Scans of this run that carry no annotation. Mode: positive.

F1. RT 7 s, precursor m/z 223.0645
57.0767 (8%), 61.0040 (7%), 63.0294 (7%), 90.9691 (7%), 95.9290 (7%), 135.0308 (7%), 135.0425 (9%), 144.1921 (8%), 177.0903 (12%), 177.1270 (14%), 223.0619 (100%)

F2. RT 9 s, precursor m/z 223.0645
60.0200 (6%), 131.8510 (6%), 153.0560 (7%), 177.0424 (6%), 199.0628 (10%), 205.1226 (11%), 207.0323 (9%), 223.0623 (100%)

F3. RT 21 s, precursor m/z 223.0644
67.0872 (6%), 79.1071 (5%), 86.0433 (5%), 131.1239 (5%), 149.9982 (6%), 177.0907 (11%), 181.0999 (6%), 195.0997 (9%), 195.1173 (7%), 223.0627 (100%)

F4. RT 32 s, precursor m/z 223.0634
56.0578 (6%), 60.9699 (5%), 112.8934 (6%), 128.0863 (5%), 149.0956 (7%), 149.9912 (6%), 163.0762 (12%), 205.1229 (6%), 207.0318 (7%), 218.9044 (5%), 223.0625 (100%)

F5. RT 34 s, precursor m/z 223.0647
55.9848 (15%), 61.9854 (17%), 62.9885 (19%), 65.9879 (16%), 68.9957 (19%), 69.9661 (18%), 95.0854 (17%), 102.8868 (17%), 130.0919 (17%), 135.0798 (18%), 145.1805 (17%), 149.0595 (26%), 156.8616 (18%), 163.0754 (19%), 163.1126 (35%), 164.0833 (20%), 177.0900 (22%), 205.0854 (32%), 205.1224 (45%), 223.0610 (100%)

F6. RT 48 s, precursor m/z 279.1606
51.9030 (9%), 59.8916 (9%), 101.9013 (12%), 124.0865 (19%), 141.9747 (11%), 149.0231 (100%), 156.0106 (19%), 184.1644 (12%), 204.0428 (38%), 233.1166 (12%)

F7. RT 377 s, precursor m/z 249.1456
90.1208 (3%), 134.0601 (3%), 179.9886 (3%), 213.1386 (2%), 216.7625 (3%), 231.1388 (5%), 246.2323 (3%), 247.1391 (3%), 249.1456 (100%)

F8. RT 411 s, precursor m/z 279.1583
53.0357 (1%), 58.9792 (2%), 66.0057 (2%), 97.8605 (2%), 102.8878 (2%), 118.0728 (3%), 119.9987 (1%), 149.0233 (8%), 198.8916 (2%), 204.0434 (2%), 219.1354 (2%), 234.1353 (5%), 236.1293 (4%), 237.1387 (4%), 252.0933 (2%), 257.8900 (2%), 279.1559 (100%)

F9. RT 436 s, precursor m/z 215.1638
52.9815 (79%), 62.0299 (100%), 97.9991 (84%), 149.9939 (90%), 155.9699 (87%), 169.0867 (88%)

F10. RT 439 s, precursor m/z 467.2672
253.1116 (8%), 271.1211 (76%), 289.1316 (100%), 294.1359 (11%), 312.1505 (8%), 467.2682 (13%)

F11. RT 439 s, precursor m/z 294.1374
70.0148 (39%), 127.8956 (44%), 134.0182 (49%), 219.1868 (49%), 221.8482 (41%), 231.7565 (47%), 271.1218 (79%), 289.1335 (92%), 294.1414 (100%)

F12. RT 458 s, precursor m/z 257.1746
77.9749 (11%), 96.9391 (11%), 98.8633 (12%), 115.8460 (12%), 127.1219 (13%), 140.1082 (11%), 161.0113 (15%), 174.8622 (15%), 179.0215 (29%), 257.1714 (100%)

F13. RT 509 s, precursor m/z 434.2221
119.9502 (6%), 187.9758 (11%), 196.9895 (13%), 201.9912 (11%), 211.0039 (7%), 216.0067 (7%), 225.0200 (7%), 228.9788 (11%), 230.0592 (5%), 242.9958 (6%), 333.1353 (8%), 388.1898 (100%), 411.2091 (7%)

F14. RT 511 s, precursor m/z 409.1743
128.8762 (3%), 129.0288 (3%), 135.0799 (4%), 142.0261 (6%), 147.8189 (3%), 162.0069 (4%), 268.2647 (9%), 277.1965 (4%), 280.1623 (3%), 303.2769 (3%), 351.2772 (9%), 374.4049 (3%), 409.1738 (100%)

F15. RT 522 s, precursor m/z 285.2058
95.1322 (45%), 139.9117 (52%), 156.0111 (85%), 197.1292 (56%), 211.1119 (52%), 240.2312 (100%), 257.9654 (52%), 267.7450 (46%)

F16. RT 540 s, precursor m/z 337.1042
81.0697 (3%), 99.0872 (3%), 109.8501 (3%), 121.1008 (7%), 135.0798 (3%), 149.9942 (3%), 244.7757 (3%), 277.1791 (8%), 301.2178 (5%), 319.2257 (10%), 319.2624 (7%), 331.3484 (4%), 337.1030 (100%)

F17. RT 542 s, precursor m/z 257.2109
64.9362 (50%), 67.9754 (50%), 82.9081 (57%), 109.0425 (58%), 118.9068 (52%), 132.0733 (63%), 142.1788 (57%), 215.1428 (55%), 229.1587 (100%), 239.1412 (63%), 245.9510 (53%)

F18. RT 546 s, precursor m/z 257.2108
51.0043 (84%), 73.9499 (77%), 81.0433 (77%), 86.0598 (86%), 95.0386 (80%), 120.9363 (92%), 201.0903 (85%), 230.9980 (100%), 247.9920 (86%)

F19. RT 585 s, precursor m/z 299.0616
57.9466 (44%), 69.8836 (39%), 79.8740 (43%), 98.1376 (43%), 100.9954 (41%), 159.0110 (44%), 165.8679 (40%), 170.1918 (39%), 185.0310 (38%), 202.7754 (39%), 229.1234 (39%), 233.7883 (45%), 243.1003 (41%), 253.1579 (38%), 253.1951 (67%), 268.2628 (100%), 281.1540 (44%), 282.2787 (46%)

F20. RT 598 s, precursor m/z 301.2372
60.9244 (27%), 62.9011 (24%), 81.0695 (25%), 83.0047 (26%), 94.0092 (23%), 159.1178 (27%), 184.9483 (27%), 189.8402 (26%), 240.2301 (100%), 257.8046 (38%), 258.2790 (65%), 283.1692 (27%), 283.2057 (58%), 285.7396 (46%)

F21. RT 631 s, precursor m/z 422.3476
68.0194 (61%), 84.0546 (63%), 97.8942 (69%), 124.9543 (69%), 142.8483 (67%), 157.9600 (68%), 165.8351 (62%), 194.0757 (71%), 308.3806 (80%), 338.3622 (66%), 339.0339 (59%), 366.7344 (94%), 383.2471 (100%), 399.8895 (67%), 411.4791 (70%)

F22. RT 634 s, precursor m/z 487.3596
54.0386 (1%), 487.3577 (100%)

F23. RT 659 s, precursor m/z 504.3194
62.0391 (29%), 76.9660 (25%), 83.9515 (29%), 113.0586 (52%), 134.9789 (26%), 167.0544 (51%), 198.2139 (28%), 224.7762 (30%), 261.0525 (30%), 300.1433 (29%), 310.3078 (100%), 367.8713 (26%), 429.3148 (30%)

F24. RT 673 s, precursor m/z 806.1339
73.0464 (7%), 91.0569 (44%), 114.0729 (15%), 149.0442 (28%), 167.0549 (100%), 168.0557 (13%), 169.0512 (14%), 190.0717 (7%), 221.0835 (8%), 225.0423 (11%), 239.0943 (58%), 240.0948 (15%), 241.0913 (15%), 299.0607 (34%), 300.0606 (14%), 301.0582 (15%), 359.0268 (8%), 361.0230 (7%), 457.2157 (7%), 460.9500 (13%), 461.9516 (8%), 462.9478 (20%), 478.9611 (13%), 479.9636 (9%), 480.9579 (24%), 596.9329 (27%), 610.9835 (9%), 614.9435 (13%)

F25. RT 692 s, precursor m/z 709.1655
75.0829 (1%), 78.9061 (2%), 78.9492 (1%), 78.9529 (1%), 171.2169 (1%), 261.0441 (1%), 262.7352 (1%), 299.8834 (1%), 332.8716 (1%), 347.0305 (1%), 368.6879 (1%), 406.4016 (1%), 422.7392 (1%), 497.8010 (1%), 709.1654 (100%)

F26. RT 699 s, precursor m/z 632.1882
100.9253 (6%), 114.0096 (7%), 137.1354 (5%), 218.1337 (5%), 226.8672 (6%), 334.3822 (6%), 379.3744 (7%), 490.5631 (6%), 500.0382 (6%), 521.8476 (6%), 585.5297 (35%), 586.5342 (100%)

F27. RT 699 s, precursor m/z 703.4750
71.9207 (4%), 109.1002 (5%), 125.0951 (4%), 189.1120 (9%), 195.0988 (34%), 196.1027 (12%), 211.0935 (39%), 212.0972 (14%), 227.1267 (27%), 228.1313 (9%), 249.1104 (11%), 250.1151 (5%), 257.9911 (4%), 361.1124 (4%), 378.0710 (4%), 400.2420 (6%), 421.2190 (59%), 422.2211 (67%), 493.3895 (4%), 494.3920 (20%), 503.7444 (4%), 515.3669 (27%), 516.3720 (100%), 531.3634 (24%), 532.3669 (89%), 621.4200 (4%), 701.0377 (4%)

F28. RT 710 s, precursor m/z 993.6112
101.9878 (4%), 143.8609 (4%), 246.7503 (5%), 299.1390 (5%), 313.2379 (5%), 462.7706 (5%), 481.2757 (18%), 535.3212 (18%), 681.3885 (11%), 735.4373 (5%), 749.1559 (6%), 909.3783 (4%), 927.3000 (6%), 970.1534 (5%), 993.6083 (100%)

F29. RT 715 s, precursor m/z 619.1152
121.8550 (5%), 139.0994 (5%), 149.0571 (6%), 162.8616 (5%), 317.9692 (5%), 367.1904 (10%), 385.1808 (12%), 386.4361 (5%), 546.1611 (5%), 604.1179 (5%), 619.1158 (100%)

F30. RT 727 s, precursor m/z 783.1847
54.8962 (1%), 86.9088 (4%), 87.0195 (5%), 88.0992 (1%), 116.9864 (1%), 123.0320 (1%), 178.8259 (1%), 210.9769 (2%), 313.6748 (2%), 314.6570 (1%), 334.3303 (1%), 437.4637 (2%), 499.0311 (2%), 555.2267 (3%), 557.5486 (1%), 717.7438 (1%), 783.1838 (100%)

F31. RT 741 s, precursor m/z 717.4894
109.1006 (6%), 125.0954 (4%), 173.1167 (4%), 195.0986 (14%), 203.1276 (9%), 225.1091 (50%), 265.2526 (4%), 413.2521 (7%), 435.2339 (78%), 436.2384 (5%), 493.3858 (12%), 515.3690 (60%), 516.3722 (7%), 523.3981 (12%), 545.3793 (66%), 546.3834 (8%), 717.4886 (100%)

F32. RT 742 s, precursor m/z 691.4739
106.9448 (3%), 109.1004 (4%), 173.1159 (5%), 195.0989 (11%), 203.1265 (9%), 225.1093 (31%), 413.2541 (8%), 435.2332 (55%), 467.3731 (11%), 489.3528 (50%), 497.3870 (8%), 519.3630 (68%), 569.6220 (3%), 691.4724 (100%)

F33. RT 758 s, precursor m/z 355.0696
73.0464 (6%), 91.0569 (100%), 109.0674 (4%), 114.0729 (21%), 268.9777 (32%), 285.0091 (67%), 286.9882 (29%), 303.0195 (47%), 304.9987 (6%), 355.0694 (78%)

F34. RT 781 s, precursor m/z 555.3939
263.1970 (8%), 313.1800 (36%), 314.1832 (53%), 315.1766 (100%), 555.3934 (21%)

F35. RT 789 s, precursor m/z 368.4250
199.1290 (1%), 311.1787 (1%), 368.4240 (100%)

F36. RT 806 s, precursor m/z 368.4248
366.1286 (1%), 368.4272 (100%)

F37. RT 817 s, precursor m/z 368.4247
368.1459 (1%), 368.2485 (11%), 368.3338 (10%), 368.3852 (2%), 368.4241 (100%)

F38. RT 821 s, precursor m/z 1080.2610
62.0319 (5%), 69.9022 (5%), 70.0788 (5%), 87.0314 (5%), 180.8680 (5%), 280.0219 (9%), 393.8503 (5%), 634.1378 (6%), 712.6111 (6%), 866.4860 (10%), 1029.4121 (8%), 1080.2612 (100%)

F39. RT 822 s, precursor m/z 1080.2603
53.9371 (4%), 63.0140 (4%), 66.0158 (4%), 67.0522 (3%), 81.9660 (4%), 103.0934 (3%), 103.0999 (4%), 105.0133 (4%), 153.1261 (4%), 216.1718 (4%), 220.2564 (4%), 264.8288 (4%), 313.2538 (4%), 394.3523 (4%), 417.3303 (4%), 482.2231 (3%), 535.5903 (4%), 555.3684 (7%), 853.0845 (4%), 868.8303 (4%), 1049.9169 (4%), 1080.2560 (100%)

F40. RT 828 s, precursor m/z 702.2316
91.0569 (46%), 114.0725 (15%), 167.0546 (21%), 223.0627 (40%), 224.0641 (17%), 225.0424 (13%), 225.0608 (14%), 239.0953 (7%), 268.9766 (15%), 281.0515 (7%), 285.0071 (18%), 286.0106 (13%), 287.0103 (16%), 299.0604 (68%), 300.0622 (37%), 301.0584 (54%), 303.0191 (19%), 304.0217 (7%), 355.0686 (90%), 356.0690 (50%), 357.0663 (100%), 359.0268 (43%), 360.0290 (23%), 361.0249 (47%), 373.0769 (17%), 374.0812 (12%), 375.0786 (26%), 431.0906 (7%)

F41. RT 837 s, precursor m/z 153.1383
70.9415 (3%), 88.9519 (6%), 106.9623 (5%), 108.9607 (4%), 111.9679 (40%), 125.9640 (4%), 129.9785 (69%), 130.0163 (22%), 147.9740 (7%), 148.0268 (7%), 153.1381 (100%)

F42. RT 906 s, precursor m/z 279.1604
50.0604 (14%), 67.0793 (14%), 69.0350 (16%), 70.9243 (14%), 71.9147 (15%), 96.0152 (22%), 149.0229 (100%), 219.0546 (19%), 219.0997 (19%), 237.8236 (17%), 279.1587 (24%)

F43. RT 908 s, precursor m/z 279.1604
57.8911 (17%), 65.0687 (18%), 73.8846 (19%), 94.1083 (17%), 124.0867 (18%), 135.9850 (18%), 147.8638 (20%), 149.0226 (100%), 163.9649 (20%), 167.0338 (19%), 173.0948 (23%), 255.0250 (20%), 274.7389 (21%)

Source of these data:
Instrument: Q Exactive
Sample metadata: run type: blank
Title: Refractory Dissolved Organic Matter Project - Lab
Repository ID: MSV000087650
